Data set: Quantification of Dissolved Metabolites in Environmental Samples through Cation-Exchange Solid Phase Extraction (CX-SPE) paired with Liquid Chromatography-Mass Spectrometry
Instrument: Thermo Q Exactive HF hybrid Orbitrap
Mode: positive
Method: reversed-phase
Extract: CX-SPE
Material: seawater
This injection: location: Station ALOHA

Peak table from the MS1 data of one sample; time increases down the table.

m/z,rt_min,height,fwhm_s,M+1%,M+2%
158.129,17.98,2.3e5,1,-,-
185.140,17.98,2.3e5,1,-,-
197.140,17.98,2.2e5,1,-,-
170.129,17.98,2.2e5,1,-,-
222.135,17.98,2.2e5,1,-,-
224.151,17.98,2.0e5,1,-,-
166.109,17.98,1.9e5,2,-,-
247.167,17.98,1.8e5,2,-,-
249.146,17.98,1.8e5,1,-,-
207.124,17.98,1.8e5,2,-,-
260.162,17.98,1.5e5,1,-,-
199.119,17.98,1.4e5,1,-,-
223.155,17.98,1.4e5,1,-,-
230.140,17.98,1.4e5,1,-,-
272.162,17.98,1.1e5,1,-,-
263.125,17.98,1.1e5,2,-,-
182.140,17.98,9.9e4,1,-,-
